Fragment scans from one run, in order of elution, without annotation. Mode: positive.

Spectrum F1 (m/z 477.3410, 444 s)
strong (>30%): 255.2327
medium (5-30%): 89.0629 227.2038 474.3649 354.2463 418.2571 210.1883 283.2599 293.7071 355.2957

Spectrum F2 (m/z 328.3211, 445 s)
strong (>30%): 328.3199
medium (5-30%): 286.3135 311.2977 285.2730 312.2979 147.1099 267.2750 310.3145
weak (<5%): 319.8825 111.1212

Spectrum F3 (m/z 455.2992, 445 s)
strong (>30%): 455.2999
medium (5-30%): 453.3288 452.8028 133.0862 143.0752 231.1776 452.5182 126.1381 284.2676 98.9835

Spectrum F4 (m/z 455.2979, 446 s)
strong (>30%): 455.2993
medium (5-30%): 453.3955 452.5390
weak (<5%): 261.1926 189.1676 197.0781 205.1948 232.1321 275.2692 98.9830

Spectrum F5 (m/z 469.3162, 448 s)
strong (>30%): 469.3148
medium (5-30%): 466.5330 231.0823
weak (<5%): 467.5293 467.3266 95.0362 105.0683 133.0878 177.1117 234.0765

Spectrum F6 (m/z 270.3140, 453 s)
strong (>30%): 230.1020 253.2624

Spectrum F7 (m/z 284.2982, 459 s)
strong (>30%): 231.9031 89.0631 241.8832 181.0475 260.8976 209.8841 241.1354 242.2772 234.8872

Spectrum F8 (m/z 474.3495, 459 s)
strong (>30%): 89.0611 177.1142 133.0851 283.2635
medium (5-30%): 98.9836 472.3443 221.1403 284.2675 471.3433 127.1493

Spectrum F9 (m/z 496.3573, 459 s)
strong (>30%): 89.0615 494.5710 133.0851
medium (5-30%): 97.1041 283.2626 384.2422 243.1523 141.1679 80.0590 150.1033

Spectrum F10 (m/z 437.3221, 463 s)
strong (>30%): 437.3236 98.9846
medium (5-30%): 267.1721
weak (<5%): 292.2522 249.0119 349.7854 284.1252 197.9762 218.2057 128.1135

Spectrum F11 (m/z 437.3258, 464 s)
strong (>30%): 98.9852 437.3245
medium (5-30%): 116.9951 435.2239
weak (<5%): 377.2750 127.1503 90.0639 95.0488 248.2166 97.1009

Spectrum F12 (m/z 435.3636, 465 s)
strong (>30%): 98.9847
medium (5-30%): 353.3217 433.3377 173.1342 99.0730 295.9791 387.1999 244.0233 115.0767 191.1806

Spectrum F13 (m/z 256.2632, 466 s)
strong (>30%): 231.8701 165.0484

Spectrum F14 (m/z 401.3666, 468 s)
strong (>30%): 109.1007
medium (5-30%): 365.3482 127.1133 239.2374 110.1047
weak (<5%): 399.2785 297.2831 243.0178 163.9038 83.0857

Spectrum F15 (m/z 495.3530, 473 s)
strong (>30%): 311.2953
medium (5-30%): 89.0603 133.0873 312.2982 177.1135 221.1367
weak (<5%): 87.0449 90.0638 102.0682 123.1167

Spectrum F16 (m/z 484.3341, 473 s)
strong (>30%): 311.2942
medium (5-30%): 312.2911 115.1107 89.0612 173.1538 481.2449 311.2119 133.0904 144.0802 173.0214

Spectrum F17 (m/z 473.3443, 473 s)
strong (>30%): 311.2962 312.2974 89.0601 177.1072
medium (5-30%): 133.0899 115.1093 133.0606 117.0929 470.3521 101.0989

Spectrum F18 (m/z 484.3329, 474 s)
strong (>30%): 311.2948 312.3003
medium (5-30%): 97.1035 133.0858 89.0584 481.3516 83.0855 166.0877 377.2177 177.1131

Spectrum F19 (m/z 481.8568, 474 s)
strong (>30%): 311.2971 312.2970 463.4006
medium (5-30%): 89.0610 173.1523 177.1101 123.1158 133.0852 231.1973 97.1039

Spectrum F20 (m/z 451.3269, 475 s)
strong (>30%): 311.2944 89.0611 133.0852
medium (5-30%): 183.1757 312.2972 177.1110 131.0714 432.3855 283.1705 239.1578

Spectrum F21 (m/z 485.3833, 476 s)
strong (>30%): 485.3806
medium (5-30%): 483.3323 115.1140 311.2857
weak (<5%): 145.1230 214.1558 483.3965 343.7537 361.8836 481.2725

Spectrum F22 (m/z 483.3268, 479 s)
strong (>30%): 483.3283
medium (5-30%): 481.5540 480.5457 481.3463 177.1219 312.3069 117.0909 254.1015
weak (<5%): 79.0552 228.2677

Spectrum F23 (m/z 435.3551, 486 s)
strong (>30%): 98.9858
medium (5-30%): 218.0266 222.9134 229.1934 157.1100 207.1194 100.9898
weak (<5%): 175.0936 182.1523 299.1329

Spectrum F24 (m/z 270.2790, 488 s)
strong (>30%): 270.2827
medium (5-30%): 83.0874 97.0996

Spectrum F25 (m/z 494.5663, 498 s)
strong (>30%): 494.5701
medium (5-30%): 255.2313 175.1409 117.0885 433.3280 230.2022 81.9821 115.0843 81.0335 477.3765

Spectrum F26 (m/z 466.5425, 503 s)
strong (>30%): 466.5364
medium (5-30%): 151.0373 381.2183
weak (<5%): 225.0480 299.0702 302.0545 107.0812 248.9885 388.9549 435.1400

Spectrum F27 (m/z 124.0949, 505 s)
strong (>30%): 78.0333

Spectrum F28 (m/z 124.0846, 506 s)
strong (>30%): 124.0884
medium (5-30%): 82.0681

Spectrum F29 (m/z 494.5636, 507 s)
strong (>30%): 494.5643
medium (5-30%): 98.9845 242.2822 312.2923 311.2971 492.5484 146.1031 331.3376 165.0552 163.1473

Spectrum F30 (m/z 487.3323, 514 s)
strong (>30%): 375.2071 431.2743 487.3296 263.0840
medium (5-30%): 376.2149 319.1477 432.2735 485.3778 264.0883 467.4040

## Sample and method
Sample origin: Homo sapiens
MS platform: maXis impact HD
This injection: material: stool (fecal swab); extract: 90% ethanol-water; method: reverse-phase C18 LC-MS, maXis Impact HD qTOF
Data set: American Gut Phase 1 - Metabolomics
Repository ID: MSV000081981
